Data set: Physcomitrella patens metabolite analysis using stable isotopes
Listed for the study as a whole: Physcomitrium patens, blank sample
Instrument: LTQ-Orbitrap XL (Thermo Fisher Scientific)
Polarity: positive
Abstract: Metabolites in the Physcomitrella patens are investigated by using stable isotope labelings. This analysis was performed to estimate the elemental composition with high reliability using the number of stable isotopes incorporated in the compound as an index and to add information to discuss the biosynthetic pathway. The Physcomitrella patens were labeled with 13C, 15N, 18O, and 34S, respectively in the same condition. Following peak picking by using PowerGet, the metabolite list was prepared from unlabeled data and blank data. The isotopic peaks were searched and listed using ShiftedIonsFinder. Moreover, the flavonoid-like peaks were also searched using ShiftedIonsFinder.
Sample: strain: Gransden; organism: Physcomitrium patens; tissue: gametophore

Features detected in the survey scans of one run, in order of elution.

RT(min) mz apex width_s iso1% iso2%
5.95 133.561 3.5e6 5 - -
5.97 120.066 6.3e6 5 6 -
5.97 104.107 2.5e6 8 7 -
5.97 130.050 2.0e6 11 - -
6.00 148.060 2.5e7 10 0 1
6.00 149.064 1.4e6 10 14 -
6.02 148.060 1.8e7 13 0 1
6.02 300.059 4.8e6 11 10 6
6.05 262.103 1.9e7 13 10 1
6.05 523.200 3.1e6 11 20 3
6.08 177.062 3.1e6 5 - -
6.13 280.125 2.1e6 6 9 -
6.13 324.115 2.0e6 13 11 -
6.19 177.062 5.0e7 12 0 1
6.19 134.056 5.5e6 7 3 1
6.19 215.018 5.0e6 15 4 7
6.19 304.162 2.4e6 7 12 -
6.19 147.076 1.2e6 20 10 -
6.21 353.116 2.0e7 9 8 1
6.21 529.171 2.9e6 9 14 2
6.21 705.226 2.6e6 9 15 4
6.21 178.065 2.2e6 10 1 -
6.21 881.280 1.2e6 9 23 4
6.21 1057.335 1.1e6 9 26 6
6.24 177.062 4.4e7 9 0 1
6.30 244.093 9.6e5 9 10 -
6.33 191.103 7.2e6 7 8 -
6.33 857.286 1.2e6 7 29 -
6.36 681.231 8.3e6 8 24 5
6.36 543.132 3.5e6 8 19 7
6.36 522.203 1.8e6 8 21 -
6.36 209.139 1.4e6 10 17 -
6.36 1185.401 1.3e6 15 44 -
6.40 325.113 4.9e6 16 13 2
6.40 519.178 4.7e6 8 17 3
6.40 780.288 1.3e6 8 - -
6.40 134.081 1.1e6 6 11 -
6.43 276.119 1.7e7 9 11 1
6.43 618.235 2.2e6 8 24 5
6.46 286.092 9.1e6 7 13 1
6.46 177.062 2.8e6 9 - -
6.46 116.071 2.6e6 5 5 -
6.46 458.187 1.2e6 7 19 -
6.46 476.198 1.1e6 7 17 -
6.49 360.150 4.3e6 9 14 2
6.49 381.079 4.0e6 9 12 7
6.49 159.051 3.4e6 9 4 -
6.49 343.123 1.9e6 11 12 2
6.49 339.115 1.2e6 11 12 -
6.49 685.240 1.0e6 11 27 6
6.55 354.108 4.4e6 12 11 4
6.55 256.096 4.2e6 10 8 4
6.55 311.127 1.8e6 8 12 -
6.58 356.149 2.0e6 8 13 4
6.58 197.067 1.8e6 14 12 4
6.60 391.120 6.3e7 8 12 9
6.60 196.064 2.7e7 14 0 4
6.60 586.177 1.8e7 6 19 13
6.60 429.076 2.0e6 10 12 8
6.60 624.133 1.6e6 6 17 18
6.60 781.234 1.3e6 6 27 -
6.60 308.128 1.0e6 10 14 66
6.63 234.020 2.0e6 14 - -
6.63 213.090 1.9e6 8 6 5
6.63 400.175 1.8e6 8 15 4
6.63 241.122 1.4e6 14 9 4
6.66 372.118 2.0e6 15 11 2
6.66 391.145 1.5e6 9 15 -
6.66 329.138 1.3e6 8 - -
6.66 576.136 1.2e6 17 21 8
6.69 204.087 3.7e6 7 9 -
6.69 399.143 2.5e6 7 15 3
6.69 205.118 2.1e6 11 9 -
6.69 555.207 2.1e6 14 21 -
6.69 897.323 1.0e6 14 31 7
6.72 269.153 1.3e6 9 11 -
6.75 360.150 4.7e6 11 12 2
6.75 381.079 2.1e6 13 14 7
6.75 702.266 1.0e6 11 34 8
6.81 236.149 1.7e6 7 - -
6.84 217.106 6.2e6 7 18 -
6.84 230.096 3.9e6 7 19 83
6.84 296.134 2.9e6 7 11 -
6.84 433.204 2.3e6 7 18 6
6.84 137.081 2.0e6 7 10 -
6.84 198.089 1.9e6 7 - -
6.84 272.088 1.3e6 7 - -
6.84 425.152 1.2e6 7 11 87
6.86 256.081 5.2e7 6 12 1
6.86 277.103 5.8e6 8 11 -
6.86 405.162 3.6e6 8 12 -
6.86 124.039 3.6e6 8 6 -
6.86 140.082 2.0e6 8 - -
6.86 249.108 1.5e6 6 - -
6.86 224.014 1.3e6 6 - -
6.86 149.100 1.2e6 5 - -
6.86 219.098 1.2e6 6 - -
6.86 281.627 1.2e6 5 - -
6.86 291.130 1.1e6 5 - -
6.86 167.093 1.1e6 12 - -
6.89 456.171 7.4e6 6 17 2
6.89 101.060 5.7e6 8 5 -
6.89 177.039 3.3e6 13 6 -
6.89 313.143 2.4e6 8 - -
6.89 339.092 2.1e6 13 16 -
6.89 356.119 1.9e6 31 14 -
6.91 400.181 5.2e6 7 18 -
6.91 460.203 3.2e6 10 18 -
6.91 300.129 2.2e6 12 9 -
6.91 321.058 1.5e6 12 10 7
6.91 229.155 1.2e6 15 10 -
6.94 118.086 2.2e7 12 8 1
6.97 187.135 4.5e6 12 18 -
6.97 188.133 2.6e6 14 19 -
6.97 373.263 1.9e6 14 17 61
7.00 101.060 2.9e6 10 - -
7.09 381.079 1.3e6 38 - -
7.18 118.086 3.7e6 13 - -
7.21 238.074 2.1e6 15 8 84
7.36 118.086 2.0e6 14 - -
7.53 210.061 1.1e6 8 8 -
7.63 284.134 2.3e6 42 11 2
7.63 230.990 9.4e5 22 6 7
8.30 118.086 9.7e5 11 - -
8.52 118.086 1.2e6 15 - -
8.62 118.086 1.5e6 6 - -
8.76 118.086 1.7e6 13 - -
8.94 118.086 1.5e6 19 - -
10.07 405.162 1.0e6 11 16 1
10.17 256.081 4.3e6 9 12 1
10.28 177.039 4.2e6 8 6 1
10.28 356.119 3.1e6 8 12 2
10.28 238.074 2.8e6 6 9 87
10.28 339.092 2.5e6 8 15 2
10.28 576.160 1.4e6 6 - -
10.28 224.014 1.4e6 8 - -
10.28 578.155 1.1e6 6 - -
10.28 694.204 1.0e6 8 - -
10.43 210.061 1.2e6 11 6 2
10.46 107.070 2.2e6 11 4 1
10.52 182.081 2.1e6 30 10 -
10.83 182.081 1.6e6 16 - -
11.17 130.050 1.1e6 13 6 1
11.23 130.050 1.1e6 19 6 1
11.29 300.129 2.9e6 15 11 2
11.39 132.102 1.2e6 8 10 -
11.64 132.102 3.3e6 12 - -
11.67 308.081 1.8e6 16 20 -
11.85 132.102 2.8e6 12 - -
11.92 132.102 3.3e6 21 - -
12.18 170.081 1.1e6 9 9 -
12.30 221.092 4.2e6 11 12 1
12.36 284.134 4.2e6 9 11 2
12.36 533.208 3.0e6 7 22 -
12.36 550.234 1.3e6 7 23 -
12.36 105.055 1.1e6 7 4 -
12.42 398.202 2.1e6 11 18 1
12.46 132.102 1.9e7 9 0 1
12.46 383.145 1.5e6 33 18 1
12.49 428.213 1.1e6 7 18 -
12.52 132.102 3.0e7 9 0 -
12.52 133.105 1.8e6 11 3 -
12.63 182.081 1.3e7 8 0 1
12.63 274.176 2.3e6 8 14 -
12.63 183.085 1.3e6 8 4 -
12.63 165.055 9.6e5 6 10 -
12.76 382.134 2.3e6 7 15 -
12.79 574.165 1.2e6 7 20 4
12.85 288.192 1.9e6 29 14 1
12.91 133.105 1.6e6 13 3 -
12.93 132.102 2.3e7 8 0 -
12.96 121.065 1.6e6 6 9 -
12.96 274.176 1.4e6 8 13 -
12.98 132.102 2.5e7 8 0 -
12.98 138.091 3.4e6 6 8 -
12.98 237.087 1.1e6 9 12 -
13.01 510.193 1.1e6 8 20 12
13.04 132.102 8.2e6 5 - -
13.06 188.643 1.5e6 11 1 -
13.14 187.135 4.5e6 9 18 -
13.14 188.134 2.8e6 7 19 -
13.14 373.263 1.2e6 7 18 58
13.14 367.117 1.1e6 7 14 81
13.18 383.145 7.9e6 7 17 1
13.23 375.275 2.3e6 28 21 -
13.23 156.144 1.5e6 6 18 -
13.23 163.152 1.3e6 27 - -
13.26 188.141 1.3e7 24 23 -
13.28 163.152 1.2e6 8 - -
13.33 430.134 1.4e6 14 20 2
13.41 188.643 1.7e6 10 - -
13.44 302.069 1.3e6 8 13 79
13.47 132.102 1.0e6 17 - -
13.52 343.307 1.7e6 7 20 -
13.54 172.157 1.4e7 7 20 -
13.54 306.101 2.9e6 7 13 4
13.57 288.192 5.8e6 9 14 1
13.57 221.092 5.4e6 9 12 1
13.57 203.082 1.2e6 9 12 -
13.64 348.129 1.7e6 8 15 -
13.72 350.135 9.5e5 18 17 -
13.75 430.135 1.6e6 6 19 -
13.75 163.653 1.4e6 6 - -
13.77 357.322 1.7e6 19 21 2
13.77 314.145 1.0e6 7 12 -
13.80 302.069 1.5e6 7 13 80
13.82 179.165 1.9e7 19 20 -
13.85 163.653 1.0e7 11 - -
13.87 648.272 3.1e6 12 28 5
13.93 163.152 5.3e7 5 16 -
13.93 325.296 2.5e7 17 18 2
13.93 605.412 1.6e6 11 34 -
13.93 303.210 1.2e6 11 31 -
13.98 163.152 4.4e7 13 19 -
14.00 179.667 2.2e6 8 - -
14.06 163.152 2.8e7 9 - -
14.06 494.198 2.5e6 8 21 2
14.08 188.141 4.5e7 6 23 -
14.08 375.275 9.0e6 8 20 2
14.11 328.199 5.0e6 6 35 -
14.13 298.150 3.1e6 17 12 -
14.13 281.123 1.2e6 10 11 -
14.16 648.273 4.0e6 8 29 5
14.19 180.136 1.1e6 7 - -
14.22 328.160 1.1e6 10 14 -
14.27 179.138 1.9e6 10 18 -
14.27 180.136 1.3e6 11 21 -
14.27 119.070 9.7e5 9 - -
14.32 179.165 5.6e7 6 15 -
14.32 263.096 2.4e6 6 14 5
14.35 179.666 1.1e7 5 - -
14.35 357.323 6.0e6 8 19 2
14.35 319.223 1.3e6 11 34 -
14.37 247.129 1.0e7 9 10 1
14.37 179.138 1.4e6 8 - -
14.40 527.245 1.4e6 11 22 3
14.43 163.652 3.0e6 11 - -
14.45 119.070 1.6e6 8 6 -
14.45 578.266 1.1e6 10 21 -
14.45 101.060 1.0e6 8 5 -
14.48 561.239 4.1e6 10 22 3
14.51 163.152 1.1e8 8 18 -
14.51 325.296 4.8e7 8 18 2
14.51 303.210 5.1e6 8 33 -
14.51 144.048 3.4e6 5 7 5
14.51 252.207 1.4e6 8 16 -
14.59 163.152 2.6e7 10 - -
14.59 442.138 1.6e6 8 16 90
14.72 195.149 3.7e7 14 23 -
14.72 389.291 8.2e6 11 23 3
14.72 312.155 1.5e6 8 14 -
14.78 179.138 3.3e6 5 32 -
14.80 204.127 2.4e6 19 3 -
14.80 357.268 1.9e6 8 17 68
14.80 205.125 1.0e6 19 23 -
14.86 163.152 1.5e6 10 - -
14.88 353.108 9.4e5 9 15 -
14.91 276.108 2.1e6 20 11 1
14.93 383.174 1.1e6 17 9 -
14.98 170.661 1.3e7 6 1 -
14.98 166.086 1.1e7 9 6 -
15.06 170.159 1.7e8 12 2 -
15.06 382.171 7.2e6 17 - -
15.06 460.181 3.9e6 15 - -
15.06 360.741 1.4e6 8 41 -
15.06 692.288 1.3e6 6 27 -
15.06 220.118 1.0e6 17 - -
15.08 547.250 9.5e6 6 25 3
15.08 120.081 4.1e6 12 8 -
15.08 170.155 2.6e6 11 - -
15.08 252.207 2.1e6 18 13 -
15.08 280.238 1.8e6 15 16 -
15.08 210.160 1.5e6 8 9 -
15.08 339.301 1.4e6 11 - -
15.08 614.413 1.1e6 8 29 -
15.11 339.312 1.2e8 14 20 2
15.11 166.086 5.8e7 9 0 -
15.11 167.090 5.4e6 9 3 -
15.11 441.187 4.1e6 8 24 1
15.11 170.163 2.6e6 11 20 -
15.11 252.699 9.9e5 8 26 -
15.11 170.153 9.4e5 15 - -
15.13 195.149 4.5e7 6 14 -
15.13 389.291 1.1e7 8 24 2
15.13 170.166 1.1e6 12 17 -
15.16 170.661 2.8e7 15 - -
15.16 340.309 1.1e6 20 32 -
15.18 204.127 3.0e6 9 26 -
15.18 205.125 1.3e6 11 21 -
15.18 683.387 1.1e6 12 32 8
15.21 317.207 2.0e6 9 35 -
15.21 342.197 1.5e6 9 36 -
15.21 170.164 1.3e6 17 - -
15.23 311.124 1.3e7 9 15 1
15.23 633.407 3.4e6 7 31 -
15.23 605.219 1.4e6 6 37 -
15.33 408.096 1.1e6 8 14 -
15.41 170.159 3.1e8 6 21 -
15.41 392.101 4.1e6 11 15 5
15.41 339.304 2.0e6 12 - -
15.41 339.300 1.2e6 6 15 -
15.43 339.311 1.7e8 12 19 2
15.43 170.659 4.6e6 12 19 -
15.43 170.156 4.0e6 7 22 -
15.43 252.207 3.4e6 12 14 -
15.43 280.238 2.6e6 11 14 -
15.43 677.617 2.0e6 6 38 7
15.43 210.160 1.8e6 7 16 -
15.43 170.153 1.2e6 15 - -
15.43 723.622 1.0e6 6 41 -
15.46 170.169 1.1e6 14 18 -
15.46 170.169 9.7e5 9 11 -
15.48 170.159 2.7e8 8 18 -
15.51 317.225 4.7e6 8 31 -
15.51 339.319 2.3e6 15 20 -
15.51 210.160 1.3e6 6 - -
15.51 312.165 9.8e5 9 - -
15.54 170.164 1.7e6 14 15 -
15.54 170.166 1.3e6 14 18 -
15.59 170.160 9.5e7 8 - -
15.61 195.149 4.9e7 8 24 -
15.61 389.291 9.6e6 8 22 2
15.64 220.118 1.2e6 11 11 -
15.66 180.144 1.2e6 9 21 -
15.71 170.156 2.1e6 8 - -
15.74 170.661 2.6e7 11 1 -
15.74 238.191 1.5e6 10 14 -
15.77 440.166 2.1e6 10 20 -
15.82 170.160 3.6e7 8 - -
15.82 462.161 1.1e6 10 19 -
15.88 754.288 4.2e6 15 31 8
15.91 180.144 1.3e6 5 - -
15.93 730.406 9.3e5 11 37 6
15.96 392.101 8.6e7 9 17 4
15.98 315.119 1.4e6 21 14 2
16.01 267.134 1.0e6 7 14 -
16.06 180.144 4.6e7 6 - -
16.06 173.136 2.1e6 8 20 -
16.06 345.265 1.1e6 8 20 -
16.11 214.655 1.1e6 8 22 -
16.13 332.134 2.5e6 9 16 1
16.13 337.194 1.6e6 8 37 -
16.13 271.093 9.8e5 9 11 -
16.16 398.156 4.8e6 12 17 1
16.26 180.144 8.2e7 6 36 -
16.29 359.280 4.3e7 9 22 2
16.29 180.149 9.3e5 8 11 -
16.31 286.191 1.4e6 8 21 -
16.34 325.186 1.7e6 11 18 -
16.34 281.113 1.2e6 17 15 -
16.44 180.144 1.4e7 12 - -
16.44 353.144 1.6e6 17 15 -
16.47 474.173 1.1e6 16 23 2
16.50 514.215 1.3e6 9 22 -
16.53 476.188 4.3e6 15 20 2
16.53 215.662 2.0e6 10 25 -
16.53 347.097 1.2e6 16 15 2
16.62 350.135 3.1e6 16 17 1
16.71 309.181 3.4e6 11 16 1
16.74 163.097 1.4e6 8 8 -
16.77 342.176 2.5e6 12 15 2
16.77 325.149 1.6e6 12 12 1
16.81 298.097 1.1e6 8 14 80
16.84 413.142 4.0e6 12 16 1
16.91 367.123 2.9e6 28 15 2
16.91 384.150 2.1e6 19 16 2
16.94 627.261 3.3e6 9 27 6
16.97 261.144 2.8e7 9 12 1
17.00 391.253 1.4e6 8 21 53
17.03 196.130 5.3e6 8 23 -
17.03 197.128 2.8e6 8 23 -
17.05 180.144 6.7e6 7 23 -
17.05 359.281 3.1e6 9 23 2
17.07 418.080 1.4e6 9 17 102
17.10 349.113 1.4e6 26 15 -
17.12 370.210 1.7e6 8 45 -
17.12 739.413 1.2e6 9 38 8
17.15 187.152 7.3e7 5 1 -
17.15 214.655 9.8e5 9 - -
17.18 181.050 1.2e6 11 10 -
17.21 358.199 3.3e6 8 45 -
17.21 343.102 2.6e6 11 16 -
17.21 372.179 1.8e6 8 37 -
17.21 743.350 1.7e6 8 40 9
17.21 187.145 1.2e6 12 36 -
17.23 187.152 2.0e8 12 24 -
17.23 373.296 6.3e7 9 23 2
17.23 286.191 2.1e6 9 15 -
17.23 314.223 9.3e5 9 24 -
17.26 187.156 1.6e6 11 18 -
17.26 187.147 1.5e6 14 30 -
17.28 468.171 9.3e6 12 20 2
17.28 392.241 1.8e6 14 41 -
17.31 170.160 2.5e6 9 21 -
17.33 393.176 9.8e5 13 18 -
17.36 411.186 4.6e6 13 19 2
17.36 302.207 1.1e6 10 17 -
17.42 180.144 2.1e6 8 24 -
17.44 615.276 4.0e6 9 30 5
17.44 671.324 1.2e6 8 27 6
